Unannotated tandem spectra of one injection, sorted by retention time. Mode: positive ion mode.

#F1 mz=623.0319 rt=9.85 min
- very strong (above 70% of base peak): 540.007, 620.707
- strong (30-70%): 477.988, 623.035
- medium (10-30%): 300.325, 393.968, 415.973, 455.998, 475.997, 541.008, 558.014
- weak (below 10%): 282.278, 287.945, 311.946, 331.951, 353.969, 395.967, 457.983, 604.636, 605.649, 619.693, 621.424

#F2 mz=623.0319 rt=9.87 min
- very strong (above 70% of base peak): 540.010, 620.706
- strong (30-70%): 558.019, 623.029
- medium (10-30%): 300.331, 351.962, 393.970, 413.983, 415.978, 455.989, 475.980, 477.987
- weak (below 10%): 204.976, 267.940, 290.925, 291.942, 301.332, 331.947, 352.950, 416.976, 457.979, 541.007

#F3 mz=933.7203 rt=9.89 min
- very strong (above 70% of base peak): 845.634
- strong (30-70%): 335.217, 653.478, 846.633, 916.709, 930.231, 931.233, 933.710
- medium (10-30%): 317.209, 599.501, 621.480, 654.487, 680.505, 681.496, 693.511, 764.582, 793.596, 804.625, 915.700, 915.736, 917.723, 929.223

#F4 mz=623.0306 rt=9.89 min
- very strong (above 70% of base peak): 540.005, 620.705, 623.034
- strong (30-70%): 477.987
- medium (10-30%): 300.326, 351.959, 393.966, 413.985, 455.987, 475.991, 541.003, 558.022
- weak (below 10%): 289.944, 291.939, 329.958, 330.946, 331.952, 333.949, 391.970, 415.971, 479.001, 620.643

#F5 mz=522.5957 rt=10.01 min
- very strong (above 70% of base peak): 522.595
- medium (10-30%): 268.301
- weak (below 10%): 212.236, 227.014, 239.238, 242.286, 267.277, 268.261, 270.316, 272.294, 282.318, 284.325, 296.328, 300.325, 310.358, 328.356, 329.364, 339.393, 506.564, 518.173, 520.526, 520.582

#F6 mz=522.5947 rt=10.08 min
- very strong (above 70% of base peak): 522.595
- weak (below 10%): 122.067, 163.154, 179.075, 252.250, 253.043, 254.295, 268.306, 269.300, 270.315, 285.330, 296.331, 309.096, 310.346, 311.298, 312.369, 324.372, 348.262, 506.573, 507.564, 520.424, 520.588

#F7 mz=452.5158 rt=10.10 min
- very strong (above 70% of base peak): 452.516
- medium (10-30%): 300.326
- weak (below 10%): 173.204, 175.159, 198.224, 200.239, 257.293, 282.307, 283.320, 284.329, 285.342, 301.332, 312.361, 324.368, 328.364

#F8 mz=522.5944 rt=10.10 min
- very strong (above 70% of base peak): 522.595
- medium (10-30%): 520.584
- weak (below 10%): 123.049, 133.113, 239.235, 242.296, 264.274, 267.264, 268.302, 270.313, 271.317, 282.307, 284.342, 296.331, 297.332, 298.318, 300.327, 310.340, 329.362, 352.391, 411.502, 506.581

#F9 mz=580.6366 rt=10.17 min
- very strong (above 70% of base peak): 578.621, 580.634
- strong (30-70%): 300.327
- medium (10-30%): 239.236, 282.280, 296.333, 324.367
- weak (below 10%): 267.281, 268.297, 272.304, 283.266, 284.331, 296.298, 301.333, 326.373, 352.389, 452.347, 562.612, 562.641, 563.635, 577.610, 577.646

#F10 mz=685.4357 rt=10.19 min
- very strong (above 70% of base peak): 685.436

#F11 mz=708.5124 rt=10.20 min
- very strong (above 70% of base peak): 495.266, 551.328, 607.392
- strong (30-70%): 552.332, 608.394, 663.455
- medium (10-30%): 439.201, 496.268, 664.459
- weak (below 10%): 497.274, 553.335, 609.399, 665.464

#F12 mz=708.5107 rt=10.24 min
- very strong (above 70% of base peak): 495.268, 551.332, 607.391
- strong (30-70%): 496.271, 552.335, 608.397, 663.456
- medium (10-30%): 439.201, 664.453
- weak (below 10%): 300.330, 440.207, 497.274, 553.329, 609.396, 665.463, 705.634, 706.628

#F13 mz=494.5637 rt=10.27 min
- very strong (above 70% of base peak): 494.562
- strong (30-70%): 300.327
- weak (below 10%): 183.077, 212.240, 240.268, 241.278, 242.258, 242.284, 254.050, 270.314, 282.313, 283.323, 284.326, 296.332, 324.366, 356.393, 492.532

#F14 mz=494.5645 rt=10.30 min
- very strong (above 70% of base peak): 494.563
- strong (30-70%): 300.325
- medium (10-30%): 284.329
- weak (below 10%): 114.133, 133.979, 199.113, 226.895, 282.313, 301.334, 324.370, 336.817, 356.381, 478.545

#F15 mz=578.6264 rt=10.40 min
- very strong (above 70% of base peak): 578.627
- strong (30-70%): 282.278
- medium (10-30%): 270.315, 296.333, 300.320, 324.357, 576.646
- weak (below 10%): 111.118, 267.272, 268.299, 281.298, 282.319, 295.292, 299.306, 326.377, 327.352, 352.395, 384.401, 424.452, 517.373, 537.544, 563.589

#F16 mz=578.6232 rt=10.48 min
- very strong (above 70% of base peak): 578.625
- strong (30-70%): 300.324
- medium (10-30%): 270.319, 576.638
- weak (below 10%): 109.099, 127.073, 196.210, 239.258, 279.117, 282.276, 282.313, 295.294, 324.338, 327.397, 352.394, 562.615, 575.404

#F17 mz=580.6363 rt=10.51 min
- very strong (above 70% of base peak): 578.638, 580.636
- strong (30-70%): 300.322
- medium (10-30%): 268.299, 282.282, 296.330, 301.332, 324.358, 340.390
- weak (below 10%): 95.097, 206.026, 239.235, 283.287, 284.330, 296.294, 299.305, 311.343, 312.333, 326.365, 341.390, 356.388, 562.620

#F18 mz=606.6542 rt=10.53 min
- very strong (above 70% of base peak): 606.655
- weak (below 10%): 225.191, 267.262, 282.319, 284.293, 284.320, 296.329, 297.335, 323.331, 324.354, 328.365, 338.361, 340.355, 340.392, 344.980, 352.391, 355.060, 374.078, 536.588, 588.639, 590.657, 604.639

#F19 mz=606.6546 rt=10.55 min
- very strong (above 70% of base peak): 606.656
- weak (below 10%): 133.977, 267.269, 269.280, 283.321, 284.294, 284.334, 285.005, 285.293, 296.336, 301.324, 310.340, 323.330, 324.333, 340.390, 352.351, 352.390, 356.397, 390.780, 590.661, 604.634, 604.679

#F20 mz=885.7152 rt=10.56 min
- very strong (above 70% of base peak): 797.628
- strong (30-70%): 449.285, 798.636, 867.708
- medium (10-30%): 239.243, 240.061, 317.204, 335.215, 377.281, 436.277, 461.362, 541.383, 542.393, 573.487, 589.472, 611.464, 629.476, 745.591, 746.606, 799.660, 868.718, 885.711

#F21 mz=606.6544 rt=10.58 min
- very strong (above 70% of base peak): 606.654
- weak (below 10%): 102.097, 209.119, 239.090, 267.283, 268.276, 284.343, 296.326, 323.319, 328.357, 340.396, 352.392, 354.367, 356.380, 408.408, 523.961, 589.597, 590.648, 597.812, 604.658

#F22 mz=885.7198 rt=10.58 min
- very strong (above 70% of base peak): 797.630
- strong (30-70%): 461.362, 798.645, 885.715
- medium (10-30%): 248.135, 317.210, 335.217, 377.268, 436.278, 462.360, 533.371, 573.480, 629.482, 631.498, 715.613, 745.599, 746.583, 785.622, 799.633, 867.704, 868.717, 869.708

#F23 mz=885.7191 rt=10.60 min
- very strong (above 70% of base peak): 797.629
- strong (30-70%): 335.218, 798.627, 867.716, 885.726
- medium (10-30%): 247.132, 253.064, 254.067, 378.264, 436.276, 449.282, 461.358, 462.362, 551.500, 573.488, 630.473, 631.488, 645.518, 715.596, 868.746, 869.713
- weak (below 10%): 799.636

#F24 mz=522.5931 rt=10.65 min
- very strong (above 70% of base peak): 522.594
- medium (10-30%): 296.328, 370.370, 520.578
- weak (below 10%): 109.104, 123.031, 211.209, 254.280, 268.303, 270.316, 282.325, 300.319, 312.309, 328.352, 352.346, 354.373, 356.389, 360.262

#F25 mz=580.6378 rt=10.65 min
- very strong (above 70% of base peak): 578.624, 580.636
- strong (30-70%): 300.325
- medium (10-30%): 239.238, 282.280, 282.316, 324.365
- weak (below 10%): 123.119, 151.153, 268.293, 283.287, 283.311, 294.310, 301.326, 301.363, 310.335, 312.359, 325.355, 326.337, 340.362, 340.384, 356.379

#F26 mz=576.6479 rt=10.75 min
- very strong (above 70% of base peak): 576.642
- strong (30-70%): 270.318, 282.311, 300.331, 324.359
- medium (10-30%): 239.204, 239.241, 284.336, 293.097, 295.315, 298.301, 327.379, 465.789, 562.639

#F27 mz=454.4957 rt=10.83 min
- very strong (above 70% of base peak): 452.516
- strong (30-70%): 284.335, 300.325
- medium (10-30%): 282.313, 301.331
- weak (below 10%): 121.063, 216.228, 254.282, 255.287, 283.319, 298.311, 301.299, 452.463

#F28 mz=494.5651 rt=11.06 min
- very strong (above 70% of base peak): 494.563
- strong (30-70%): 300.322
- medium (10-30%): 301.328
- weak (below 10%): 149.133, 195.027, 213.012, 256.314, 282.317, 492.540

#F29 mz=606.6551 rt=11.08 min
- very strong (above 70% of base peak): 606.658
- weak (below 10%): 107.090, 167.055, 191.177, 267.238, 267.270, 268.267, 268.296, 284.313, 296.324, 298.312, 310.354, 311.344, 323.327, 328.361, 338.374, 352.393, 356.392, 367.415, 590.699, 592.663, 604.647

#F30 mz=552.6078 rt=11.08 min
- very strong (above 70% of base peak): 296.332, 550.626, 552.603
- strong (30-70%): 356.390
- medium (10-30%): 267.272, 284.330, 297.330
- weak (below 10%): 95.096, 109.109, 223.066, 242.280, 268.269, 282.313, 296.301, 298.321, 298.345, 334.947, 338.376, 357.377, 534.599, 535.597, 549.621

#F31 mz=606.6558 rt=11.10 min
- very strong (above 70% of base peak): 606.657
- medium (10-30%): 284.295
- weak (below 10%): 109.107, 179.148, 224.992, 267.271, 268.266, 282.323, 284.337, 296.335, 310.345, 323.303, 323.334, 328.352, 352.386, 354.347, 355.059, 365.185, 590.675, 604.480, 604.654, 604.692

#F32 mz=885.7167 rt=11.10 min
- very strong (above 70% of base peak): 757.595
- medium (10-30%): 335.210, 449.286, 758.599, 759.613, 883.689, 885.729
- weak (below 10%): 207.099, 251.119, 273.184, 459.332, 501.355, 629.540, 656.500, 687.500, 740.586, 760.595, 775.608, 795.588, 795.621, 865.680, 867.719

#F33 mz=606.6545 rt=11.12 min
- very strong (above 70% of base peak): 606.654
- medium (10-30%): 296.328
- weak (below 10%): 109.110, 123.118, 267.275, 277.266, 284.331, 301.332, 323.336, 324.342, 328.363, 338.369, 350.351, 352.359, 352.394, 354.374, 355.063, 356.385, 588.615, 590.620, 590.663, 604.644

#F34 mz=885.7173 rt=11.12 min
- very strong (above 70% of base peak): 757.594
- strong (30-70%): 758.612
- medium (10-30%): 207.103, 571.472, 573.385, 756.586, 759.617, 795.627, 796.611, 885.704
- weak (below 10%): 139.118, 181.051, 434.253, 475.267, 501.307, 502.356, 574.373, 589.477, 615.448, 740.605, 865.706, 867.703

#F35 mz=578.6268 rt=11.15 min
- very strong (above 70% of base peak): 578.623
- strong (30-70%): 300.323
- medium (10-30%): 267.277, 270.314, 296.331, 324.358, 576.642
- weak (below 10%): 169.175, 173.167, 178.014, 198.230, 256.320, 268.280, 271.311, 284.327, 298.324, 301.327, 323.328, 326.373, 327.352, 562.622, 575.397

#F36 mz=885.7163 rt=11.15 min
- very strong (above 70% of base peak): 757.597
- strong (30-70%): 758.602
- medium (10-30%): 207.100, 501.360, 573.469, 757.529, 795.620, 885.705
- weak (below 10%): 153.098, 239.138, 276.282, 377.159, 378.258, 417.302, 574.490, 615.433, 643.461, 727.438, 755.606, 759.598, 769.583, 883.721

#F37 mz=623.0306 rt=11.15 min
- very strong (above 70% of base peak): 300.329, 540.006, 620.701
- strong (30-70%): 413.976, 558.021, 623.034
- medium (10-30%): 288.931, 289.951, 301.326, 339.378, 351.963, 393.966, 436.967, 455.989, 457.969, 476.001, 477.996, 540.999, 604.625, 620.625, 621.331, 621.434

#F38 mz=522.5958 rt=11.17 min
- very strong (above 70% of base peak): 522.595
- medium (10-30%): 296.327
- weak (below 10%): 109.102, 195.050, 239.242, 268.296, 282.317, 297.339, 328.353, 329.376, 370.382, 370.409, 408.199, 461.218, 506.571, 520.576

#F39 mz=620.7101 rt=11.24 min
- very strong (above 70% of base peak): 540.006, 620.702
- strong (30-70%): 300.331
- medium (10-30%): 395.965, 477.979, 541.000, 558.023
- weak (below 10%): 185.949, 243.949, 254.966, 282.310, 289.945, 292.921, 333.943, 336.947, 340.389, 351.961, 413.977, 475.991, 539.921, 558.996, 618.715

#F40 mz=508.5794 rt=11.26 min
- very strong (above 70% of base peak): 508.580
- medium (10-30%): 356.387
- weak (below 10%): 256.301, 284.330, 338.377, 357.388, 506.560

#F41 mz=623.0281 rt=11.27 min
- very strong (above 70% of base peak): 620.708
- strong (30-70%): 300.324, 540.006, 623.036
- medium (10-30%): 103.010, 207.985, 287.941, 291.943, 301.323, 329.965, 393.966, 394.968, 415.977, 455.984, 477.989, 541.010, 558.020, 620.627
- weak (below 10%): 247.932, 282.296, 413.979, 475.987

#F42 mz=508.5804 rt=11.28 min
- very strong (above 70% of base peak): 508.579
- medium (10-30%): 356.387
- weak (below 10%): 256.299, 284.332, 338.376, 357.390

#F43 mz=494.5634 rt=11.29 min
- very strong (above 70% of base peak): 494.564
- medium (10-30%): 300.323
- weak (below 10%): 174.189, 219.880, 233.118, 243.283, 251.073, 268.301, 283.322, 298.309, 298.340, 347.208, 421.238, 438.462, 492.258, 492.551

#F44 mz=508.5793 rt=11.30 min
- very strong (above 70% of base peak): 508.579
- medium (10-30%): 356.387
- weak (below 10%): 256.301, 284.334, 338.375, 357.392

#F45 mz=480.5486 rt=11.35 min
- very strong (above 70% of base peak): 480.549
- medium (10-30%): 328.357
- weak (below 10%): 195.066, 226.041, 228.251, 254.284, 256.299, 284.333, 310.349, 329.392, 338.367, 356.330, 356.380, 478.539

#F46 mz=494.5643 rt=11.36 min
- very strong (above 70% of base peak): 494.564
- medium (10-30%): 300.323
- weak (below 10%): 111.122, 205.124, 258.251, 270.316, 317.098, 319.188, 340.384, 492.549

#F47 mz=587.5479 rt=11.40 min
- very strong (above 70% of base peak): 587.547
- weak (below 10%): 149.100, 284.338, 296.333, 329.165, 340.393, 352.393, 479.280, 518.003, 584.601, 585.613

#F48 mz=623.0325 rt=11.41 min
- very strong (above 70% of base peak): 620.701, 623.036
- strong (30-70%): 300.326, 540.007
- medium (10-30%): 311.935, 334.947, 373.967, 391.941, 393.972, 413.986, 415.985, 455.988, 475.995, 477.985, 479.008, 541.007, 558.018
- weak (below 10%): 282.318, 309.950, 351.964, 567.650, 604.632

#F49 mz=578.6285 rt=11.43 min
- very strong (above 70% of base peak): 300.328
- medium (10-30%): 268.298, 270.312, 282.316, 295.307, 296.331, 301.333, 324.355, 326.383, 562.615, 576.593, 576.647
- weak (below 10%): 235.107, 237.103, 249.052, 296.296, 297.345, 312.357, 327.384

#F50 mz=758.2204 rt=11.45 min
- very strong (above 70% of base peak): 299.061
- strong (30-70%): 167.058, 239.096, 359.027
- medium (10-30%): 168.060, 225.048, 240.097, 281.049, 300.062, 301.059, 344.976, 355.073, 361.021, 415.037, 416.036, 429.087, 430.092
- weak (below 10%): 226.044, 303.021, 341.014, 360.027, 498.373

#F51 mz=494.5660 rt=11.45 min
- very strong (above 70% of base peak): 494.563
- medium (10-30%): 300.324
- weak (below 10%): 132.147, 167.039, 284.334, 301.311, 356.395, 492.551

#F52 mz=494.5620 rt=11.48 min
- very strong (above 70% of base peak): 494.564
- medium (10-30%): 300.324
- weak (below 10%): 174.189, 180.000, 213.040, 244.263, 284.332, 334.806, 341.181, 342.357, 424.797, 492.532

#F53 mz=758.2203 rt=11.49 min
- very strong (above 70% of base peak): 299.061
- strong (30-70%): 167.058, 225.043, 239.097, 359.030, 415.034
- medium (10-30%): 168.059, 240.094, 281.048, 300.063, 301.058, 344.978, 355.067, 357.067, 360.026, 361.030, 429.085
- weak (below 10%): 149.049, 226.043, 356.072, 416.039, 503.110

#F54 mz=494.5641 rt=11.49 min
- very strong (above 70% of base peak): 494.564
- medium (10-30%): 300.328
- weak (below 10%): 109.106, 171.044, 265.104, 282.324, 284.321, 296.335, 351.184, 492.550

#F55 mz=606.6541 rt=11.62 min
- very strong (above 70% of base peak): 606.655
- weak (below 10%): 95.091, 267.264, 284.334, 286.308, 296.328, 310.351, 323.335, 324.289, 328.359, 331.169, 338.368, 352.395, 356.391, 604.649

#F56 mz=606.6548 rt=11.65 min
- very strong (above 70% of base peak): 606.652
- medium (10-30%): 352.396
- weak (below 10%): 95.094, 97.104, 254.287, 267.265, 282.313, 284.326, 295.271, 296.331, 297.338, 310.303, 323.334, 324.360, 326.381, 328.358, 353.391, 356.389, 548.599, 590.667, 591.677, 604.669

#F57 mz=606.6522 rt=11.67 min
- very strong (above 70% of base peak): 606.654
- medium (10-30%): 267.268, 352.393
- weak (below 10%): 177.131, 256.264, 282.313, 284.332, 296.331, 297.333, 298.315, 298.344, 306.289, 323.328, 324.336, 326.362, 328.355, 338.370, 340.401, 355.358, 409.425, 590.657, 604.682

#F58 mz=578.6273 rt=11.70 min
- very strong (above 70% of base peak): 578.632
- medium (10-30%): 296.329, 300.325, 324.361, 576.633
- weak (below 10%): 122.111, 239.236, 267.272, 268.255, 269.297, 270.303, 271.318, 282.306, 285.352, 295.308, 296.299, 297.282, 313.369, 326.380, 328.363, 352.383, 426.419

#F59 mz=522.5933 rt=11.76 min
- very strong (above 70% of base peak): 522.594
- medium (10-30%): 270.313
- weak (below 10%): 111.122, 184.124, 213.244, 221.123, 239.238, 240.245, 241.275, 267.264, 268.298, 269.303, 271.317, 272.300, 282.317, 283.322, 296.333, 328.358, 363.160, 501.071, 506.555, 520.576

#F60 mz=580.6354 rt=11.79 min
- very strong (above 70% of base peak): 578.634, 580.634
- strong (30-70%): 300.325
- medium (10-30%): 312.362, 324.364
- weak (below 10%): 239.238, 256.295, 258.279, 267.272, 270.321, 271.320, 285.337, 287.320, 295.301, 296.296, 296.327, 325.366, 339.371, 352.404, 356.389, 562.626, 577.643

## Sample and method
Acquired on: maXis
This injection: run type: blank
Dataset: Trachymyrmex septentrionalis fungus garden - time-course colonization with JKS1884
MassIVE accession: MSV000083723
